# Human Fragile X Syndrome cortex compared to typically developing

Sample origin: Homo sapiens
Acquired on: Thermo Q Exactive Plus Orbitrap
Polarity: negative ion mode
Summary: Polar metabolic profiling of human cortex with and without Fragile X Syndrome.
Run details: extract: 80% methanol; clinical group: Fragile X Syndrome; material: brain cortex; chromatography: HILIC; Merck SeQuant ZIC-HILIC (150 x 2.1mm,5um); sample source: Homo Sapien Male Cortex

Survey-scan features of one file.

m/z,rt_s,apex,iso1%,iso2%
158.846,478,4.9e4,-,-
344.092,478,4.3e4,-,-
140.071,478,4.0e4,-,-
141.091,478,3.8e4,-,-
122.984,478,3.7e4,-,-
319.003,478,3.6e4,-,-
343.051,478,3.5e4,-,-
117.055,478,3.3e4,-,-
311.038,478,7.0e4,-,-
221.066,478,3.4e4,-,-
93.044,479,1.6e5,-,-
167.011,479,1.5e5,-,-
110.071,479,1.1e5,-,-
487.148,479,9.1e4,27,-
227.051,479,6.8e4,-,-
147.040,479,6.8e4,-,-
253.131,479,6.2e4,-,-
254.698,479,6.1e4,-,-
396.046,479,6.0e4,-,-
360.070,479,5.9e4,-,-
151.016,479,5.5e4,-,-
91.029,479,5.0e4,-,-
246.057,479,4.2e4,-,-
110.999,479,4.1e4,-,-
261.120,479,4.1e4,-,-
364.136,479,3.7e4,-,-
268.076,479,3.6e4,-,-
318.069,479,3.6e4,-,-
228.064,479,1.6e5,14,-
384.120,479,3.3e4,-,-
191.067,480,3.0e5,-,-
549.175,480,2.6e5,19,34
74.023,480,2.5e5,-,-
680.245,480,1.8e5,23,32
211.083,480,1.6e5,-,-
230.019,480,1.5e5,-,-
375.154,480,1.1e5,-,-
229.997,480,1.1e5,-,-
137.035,480,9.9e4,-,-
98.966,480,9.8e4,-,-
206.030,480,9.8e4,-,-
155.058,480,8.2e4,-,-
806.279,480,8.1e4,-,-
300.085,480,7.0e4,-,-
279.102,480,6.7e4,-,-
187.108,480,4.9e4,-,-
767.111,480,4.4e4,-,-
373.173,480,4.0e4,-,-
411.165,481,2.2e5,-,-
317.112,481,1.4e5,33,-
513.198,481,8.6e4,18,-
347.075,481,7.7e4,-,-
576.031,481,7.2e4,25,28
241.072,482,1.8e5,-,-
213.016,482,1.6e5,-,-
112.987,482,1.4e5,-,-
136.051,482,8.4e4,-,-
264.055,482,6.0e4,-,-
81.044,482,5.6e4,-,-
362.103,482,5.0e4,-,-
189.131,482,5.0e4,-,-
182.058,482,4.7e4,-,-
238.075,482,4.0e4,-,-
245.958,482,3.9e4,-,-
175.115,482,3.7e4,-,-
204.033,482,3.4e4,-,-
311.136,482,3.3e4,-,-
383.100,482,2.4e5,17,-
442.125,482,9.9e4,-,-
556.209,482,6.7e4,-,-
575.199,482,3.7e4,-,-
181.026,483,3.0e5,-,-
232.102,483,1.3e5,-,-
292.085,483,8.3e4,-,-
168.042,483,8.1e4,-,-
165.032,483,7.1e4,-,-
233.103,483,4.7e4,-,-
698.079,483,4.4e4,-,-
335.075,483,3.9e4,-,-
258.065,483,3.5e4,-,-
424.033,483,9.0e4,16,-
423.142,483,6.0e4,-,-
346.034,483,3.9e4,-,-
412.169,483,3.6e4,-,-
166.038,485,3.2e5,-,-
413.111,485,3.0e5,-,-
125.000,485,2.5e5,-,-
644.269,485,2.5e5,-,-
554.211,485,1.9e5,22,-
382.104,485,6.9e4,-,-
227.993,485,4.5e4,-,-
318.115,485,4.1e4,-,-
258.038,485,3.9e4,-,-
307.114,485,3.5e4,-,-
262.104,485,3.3e4,-,-
422.143,485,3.4e4,-,-
145.050,486,2.1e5,-,-
168.035,486,1.3e5,-,-
165.032,486,1.1e5,-,-
171.066,486,1.0e5,-,-
